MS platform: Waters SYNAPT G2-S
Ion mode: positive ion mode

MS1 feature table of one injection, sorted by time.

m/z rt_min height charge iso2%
442.301 12.28 3.3e2 - -
799.681 12.28 3.2e2 - -
570.457 12.28 3.1e2 - -
845.699 12.30 8.5e2 - -
738.575 12.30 6.6e2 - -
645.461 12.30 5.5e2 - -
601.438 12.30 4.8e2 - -
676.520 12.30 4.1e2 - -
874.784 12.30 4.1e2 1 -
898.740 12.30 3.7e2 - -
682.516 12.30 3.5e2 - -
395.165 12.30 3.4e2 - -
250.177 12.30 3.2e2 - -
689.473 12.30 3.2e2 - -
761.571 12.31 5.8e2 - -
441.301 12.31 5.0e2 - -
393.298 12.31 4.4e2 - -
738.564 12.31 4.2e2 - -
761.601 12.31 4.0e2 - -
827.623 12.33 5.1e2 - -
898.785 12.33 3.7e2 - -
914.676 12.33 3.4e2 - -
839.290 12.33 3.2e2 - -
732.520 12.35 8.1e2 - -
815.706 12.35 4.0e2 - -
388.392 12.35 3.3e2 - -
539.385 12.37 9.2e2 1 -
523.411 12.37 7.1e2 - -
834.752 12.37 4.9e2 - -
354.285 12.37 4.6e2 - -
510.326 12.37 3.9e2 - -
876.713 12.37 3.8e2 - -
561.360 12.37 3.6e2 - -
775.620 12.37 3.2e2 - -
831.682 12.40 1.0e3 - -
822.752 12.40 9.5e2 1 -
796.737 12.40 9.3e2 - -
549.411 12.40 9.0e2 - -
818.672 12.40 6.5e2 - -
844.689 12.40 6.2e2 - -
705.510 12.40 5.9e2 - -
469.329 12.40 5.9e2 - -
809.739 12.40 5.2e2 - -
717.505 12.40 5.0e2 - -
814.589 12.40 4.8e2 - -
919.708 12.40 4.6e2 - -
552.505 12.40 4.4e2 - -
667.453 12.40 4.4e2 - -
780.707 12.40 4.1e2 - -
766.689 12.40 3.9e2 - -
761.581 12.40 3.8e2 - -
334.337 12.40 3.8e2 - -
787.621 12.40 3.7e2 - -
414.270 12.40 3.6e2 - -
830.662 12.40 3.5e2 - -
867.685 12.40 3.5e2 - -
792.672 12.40 3.5e2 - -
689.534 12.40 3.4e2 - -
773.662 12.40 3.4e2 - -
583.410 12.40 3.4e2 - -
731.578 12.40 3.3e2 - -
677.475 12.40 3.3e2 1 -
771.612 12.40 3.3e2 - -
813.603 12.40 3.2e2 - -
839.659 12.41 4.1e2 - -
821.741 12.41 3.7e2 - -
691.502 12.41 3.5e2 - -
722.550 12.41 3.3e2 - -
790.586 12.41 3.1e2 - -
826.623 12.43 5.2e2 - -
536.165 12.45 3.0e3 1 33
682.509 12.45 5.9e2 - -
787.585 12.45 5.0e2 - -
489.284 12.45 4.9e2 - -
733.533 12.45 4.8e2 - -
583.401 12.45 4.1e2 - -
745.538 12.45 4.0e2 - -
871.724 12.46 5.0e2 - -
747.549 12.46 4.1e2 - -
231.251 12.46 3.8e2 - -
825.779 12.46 3.7e2 - -
897.737 12.46 3.2e2 - -
606.469 12.46 3.2e2 - -
816.647 12.46 3.1e2 - -
803.651 12.48 6.1e2 - -
902.817 12.48 4.1e2 - -
462.295 12.48 3.3e2 - -
638.483 12.50 5.2e2 - -
361.362 12.50 4.6e2 - -
903.732 12.50 3.5e2 - -
351.142 12.50 3.3e2 - -
690.490 12.50 3.2e2 - -
842.674 12.50 3.1e2 - -
187.127 12.50 3.1e2 - -
523.602 12.52 6.9e2 - -
832.688 12.52 6.9e2 1 -
856.685 12.52 3.7e2 - -
828.711 12.52 3.5e2 - -
818.662 12.52 3.4e2 - -
395.206 12.53 5.4e2 - -
255.065 12.53 3.8e2 - -
892.674 12.53 3.6e2 - -
526.431 12.53 3.4e2 - -
877.809 12.53 3.3e2 - -
870.739 12.55 3.7e2 - -
649.477 12.55 3.3e2 - -
689.474 12.57 7.4e2 1 -
550.342 12.57 6.1e2 - -
668.547 12.57 3.2e2 - -
539.378 12.58 5.6e2 - -
814.594 12.58 5.1e2 - -
846.703 12.58 5.0e2 - -
382.998 12.58 3.8e2 - -
898.775 12.58 3.6e2 - -
824.756 12.58 3.1e2 - -
829.669 12.60 6.9e2 - -
682.510 12.60 5.9e2 - -
836.777 12.60 4.5e2 - -
720.523 12.60 4.0e2 - -
291.141 12.60 3.4e2 - -
445.263 12.62 7.1e2 - -
815.653 12.62 6.9e2 1 -
827.652 12.62 4.8e2 - -
402.358 12.62 4.7e2 - -
638.395 12.62 3.8e2 - -
855.742 12.62 3.7e2 - -
177.113 12.62 3.1e2 - -
815.645 12.64 5.5e2 - -
365.136 12.64 5.4e2 - -
414.270 12.64 3.9e2 - -
795.610 12.64 3.7e2 - -
891.674 12.64 3.6e2 - -
745.533 12.64 3.2e2 - -
843.683 12.66 1.1e3 - -
441.297 12.66 1.1e3 - -
820.739 12.66 7.8e2 - -
258.279 12.66 6.6e2 - -
794.722 12.66 6.5e2 1 -
768.706 12.66 5.9e2 - -
361.365 12.66 5.8e2 - -
869.705 12.66 5.7e2 1 66
577.443 12.66 5.5e2 - -
533.310 12.66 5.3e2 - -
820.653 12.66 4.9e2 - -
792.704 12.66 4.5e2 - -
782.722 12.66 4.5e2 - -
872.769 12.66 4.4e2 - -
776.539 12.66 4.4e2 - -
787.678 12.66 4.1e2 - -
537.488 12.66 4.1e2 - -
872.720 12.66 3.9e2 - -
857.715 12.66 3.9e2 - -
864.680 12.66 3.9e2 1 -
801.635 12.66 3.9e2 - -
435.199 12.66 3.9e2 - -
851.787 12.66 3.9e2 - -
900.805 12.66 3.8e2 - -
802.699 12.66 3.7e2 - -
870.657 12.66 3.6e2 - -
898.733 12.66 3.6e2 - -
837.779 12.66 3.4e2 1 -
1128.833 12.66 3.4e2 - -
395.202 12.66 3.3e2 - -
780.591 12.68 8.2e2 2 -
782.599 12.68 7.2e2 - -
733.534 12.68 6.4e2 - -
841.672 12.68 5.8e2 - -
830.672 12.68 4.7e2 - -
923.743 12.68 3.6e2 - -
1084.815 12.68 3.4e2 - -
189.113 12.70 4.1e2 - -
790.648 12.70 4.0e2 - -
839.288 12.70 3.7e2 - -
738.563 12.70 3.2e2 - -
649.480 12.72 8.0e2 - -
1085.813 12.72 4.5e2 - -
858.701 12.72 4.3e2 - -
628.550 12.72 4.2e2 - -
816.653 12.72 4.1e2 - -
720.528 12.72 3.6e2 - -
702.535 12.72 3.6e2 - -
810.741 12.72 3.5e2 - -
557.409 12.72 3.2e2 - -
705.503 12.73 6.2e2 1 -
919.701 12.73 5.5e2 - -
817.676 12.73 5.2e2 - -
816.585 12.73 5.2e2 1 -
495.352 12.73 4.9e2 - -
645.465 12.73 4.6e2 - -
614.485 12.73 4.0e2 - -
827.643 12.73 3.9e2 - -
704.546 12.73 3.4e2 - -
552.506 12.73 3.4e2 - -
1014.768 12.73 3.3e2 - -
821.738 12.73 3.1e2 - -
217.105 12.73 3.1e2 - -
570.456 12.75 4.1e2 - -
808.748 12.75 3.8e2 - -
489.289 12.77 5.5e2 - -
701.532 12.77 4.4e2 - -
694.635 12.77 4.0e2 - -
811.581 12.77 3.7e2 - -
789.643 12.77 3.7e2 - -
718.511 12.77 3.5e2 - -
668.619 12.78 5.6e3 1 11
850.778 12.78 4.5e2 - -
694.551 12.78 4.2e2 - -
1084.808 12.78 4.2e2 - -
830.673 12.78 4.2e2 - -
896.719 12.78 3.3e2 - -
337.104 12.78 3.2e2 - -
820.639 12.78 3.2e2 - -
621.363 12.80 5.3e2 - -
859.717 12.80 5.0e2 - -
855.682 12.80 4.8e2 - -
694.627 12.80 4.5e2 - -
702.539 12.80 4.5e2 - -
815.706 12.80 4.3e2 - -
485.297 12.80 4.2e2 - -
883.709 12.80 4.1e2 - -
817.600 12.80 3.2e2 - -
505.182 12.82 9.0e2 - -
1040.787 12.82 7.7e2 1 24
719.514 12.82 6.3e2 - -
848.772 12.82 6.0e2 - -
871.725 12.82 5.3e2 - -
429.236 12.82 4.6e2 - -
700.571 12.82 4.2e2 - -
818.662 12.82 4.1e2 - -
827.708 12.82 3.6e2 - -
717.504 12.84 7.9e2 - -
703.546 12.84 5.8e2 - -
857.700 12.84 5.4e2 - -
777.545 12.84 4.2e2 - -
732.527 12.84 3.8e2 - -
683.514 12.84 3.4e2 - -
650.485 12.84 3.3e2 - -
828.715 12.85 3.4e2 - -
334.338 12.85 3.1e2 - -
902.817 12.87 4.3e2 - -
787.630 12.87 4.0e2 - -
656.492 12.87 3.2e2 - -
895.723 12.87 3.1e2 - -
855.751 12.87 3.1e2 - -
638.607 12.89 1.5e3 1 -
801.694 12.89 4.6e2 - -
970.736 12.89 4.6e2 1 -
715.488 12.89 4.5e2 - -
799.680 12.89 4.4e2 1 -
148.087 12.89 3.3e2 - -
644.458 12.90 1.2e3 - -
413.266 12.90 7.6e2 - -
803.648 12.90 6.0e2 - -
171.149 12.90 5.8e2 - -
489.280 12.90 3.9e2 - -
853.723 12.90 3.8e2 - -
768.710 12.90 3.8e2 - -
446.267 12.90 3.5e2 - -
1040.773 12.90 3.5e2 - -
806.726 12.90 3.3e2 - -
891.668 12.90 3.2e2 - -
865.684 12.90 3.2e2 - -
824.770 12.93 1.1e3 1 -
810.753 12.93 9.9e2 1 -
304.300 12.93 8.0e2 - -
551.502 12.93 7.9e2 - -
429.242 12.93 7.6e2 - -
841.664 12.93 6.8e2 1 -
789.629 12.93 6.2e2 - -
874.784 12.93 5.3e2 - -
837.772 12.93 5.2e2 - -
808.738 12.93 5.2e2 - -
823.758 12.93 4.9e2 - -
782.726 12.93 4.7e2 1 -
826.629 12.93 4.7e2 - -
869.710 12.93 3.8e2 - -
897.730 12.93 3.8e2 - -
838.787 12.93 3.7e2 2 -
552.635 12.93 3.7e2 - -
309.279 12.93 3.7e2 - -
698.588 12.93 3.7e2 - -
775.613 12.93 3.6e2 - -
884.758 12.93 3.5e2 - -
469.324 12.93 3.5e2 - -
731.580 12.93 3.4e2 1 -
401.238 12.95 9.1e2 - -
522.384 12.95 5.8e2 - -
871.713 12.95 5.4e2 - -
577.334 12.95 4.7e2 - -
696.574 12.95 3.9e2 - -
621.359 12.95 3.8e2 - -
533.315 12.95 3.6e2 - -
727.544 12.95 3.5e2 - -
862.782 12.95 3.2e2 - -
836.777 12.95 3.2e2 - -
504.438 12.97 6.7e2 - -
719.521 12.97 6.5e2 - -
520.411 12.97 3.9e2 - -
733.545 12.97 3.8e2 - -
794.603 12.97 3.6e2 - -
802.697 12.97 3.3e2 - -
662.496 12.97 3.2e2 - -
952.730 12.98 1.4e3 1 24
996.757 12.98 1.3e3 1 -
824.777 12.98 6.1e2 1 -
395.168 12.98 5.8e2 - -
240.232 12.98 4.6e2 - -
819.617 12.98 4.1e2 - -
350.255 12.98 3.4e2 - -
355.284 13.00 5.3e3 1 -
383.315 13.00 3.0e3 1 -
1076.842 13.00 2.2e3 - -
926.715 13.00 7.2e2 1 -
882.689 13.00 6.2e2 - -
689.485 13.00 4.9e2 - -
482.456 13.00 4.1e2 - -
717.562 13.00 3.4e2 - -
420.041 13.02 4.0e3 - -
340.085 13.02 2.4e3 - -
345.040 13.02 2.3e3 - -
382.996 13.02 2.1e3 - -
367.022 13.02 1.6e3 - -
440.970 13.02 1.6e3 - -
462.953 13.02 1.6e3 - -
361.014 13.02 1.5e3 - -
424.997 13.02 1.0e3 - -
484.935 13.02 1.0e3 - -
123.044 13.02 9.0e2 - -
500.907 13.02 7.8e2 - -
550.345 13.02 3.9e2 - -
910.712 13.02 3.6e2 - -
236.167 13.02 3.2e2 - -
908.713 13.02 3.2e2 1 -
792.589 13.04 3.8e3 1 15
446.978 13.04 9.4e2 - -
818.603 13.04 8.3e2 1 45
908.698 13.04 6.3e2 - -
131.064 13.04 6.2e2 - -
478.926 13.04 6.1e2 - -
468.961 13.04 5.3e2 - -
814.574 13.04 5.2e2 - -
335.167 13.04 4.8e2 - -
187.144 13.04 4.8e2 - -
215.127 13.04 4.3e2 - -
150.113 13.05 6.0e2 - -
172.095 13.05 3.7e2 - -
255.219 13.07 3.8e3 - -
124.087 13.07 1.5e3 - -
194.118 13.07 7.8e2 - -
189.113 13.07 3.6e2 - -
230.140 13.09 3.8e2 - -
144.992 13.10 4.1e3 - -
1100.486 13.16 7.9e3 1 -
982.222 13.16 7.9e3 - -
1097.783 13.16 7.6e3 - -
1097.487 13.16 7.4e3 - -
1097.605 13.16 7.4e3 - -
985.647 13.16 7.3e3 - -
1166.205 13.16 7.1e3 - -
1166.329 13.16 6.9e3 - -
1112.378 13.16 6.7e3 - -
1101.311 13.16 6.6e3 - -
1097.662 13.16 6.6e3 - -
1169.268 13.16 6.5e3 1 -
1100.778 13.16 6.5e3 1 -
936.414 13.16 6.3e3 - -
1169.391 13.16 5.9e3 - -
1101.248 13.16 5.9e3 - -
1097.839 13.16 5.8e3 - -
1112.258 13.16 5.6e3 - -
1166.456 13.16 5.2e3 - -
1112.319 13.16 5.1e3 - -
1098.017 13.16 5.0e3 - -
933.215 13.16 4.7e3 - -
1166.520 13.16 4.7e3 - -
1166.639 13.16 4.6e3 - -
1166.082 13.16 4.5e3 2 -
1169.448 13.16 4.5e3 - -
1181.961 13.16 4.2e3 - -
1169.578 13.16 3.7e3 - -
933.264 13.16 3.6e3 - -
1181.585 13.16 3.6e3 - -
1097.425 13.16 3.6e3 - -
933.514 13.16 1.8e3 - -
936.309 13.16 1.6e3 - -
1037.070 13.17 7.2e3 - -
1169.649 13.17 6.7e3 2 -
1100.307 13.17 5.8e3 - -
1182.021 13.17 5.6e3 - -
933.113 13.17 4.9e3 - -
935.611 13.17 3.3e3 - -
1169.514 13.20 5.2e3 2 -
1098.135 13.20 4.8e3 - -
933.162 13.20 3.6e3 - -
1169.707 13.24 5.8e3 - -
246.862 13.24 5.5e3 - -
139.988 13.24 1.3e3 - -
141.959 13.25 5.4e3 - -
116.975 13.25 4.8e3 - -
230.890 13.25 4.2e3 - -
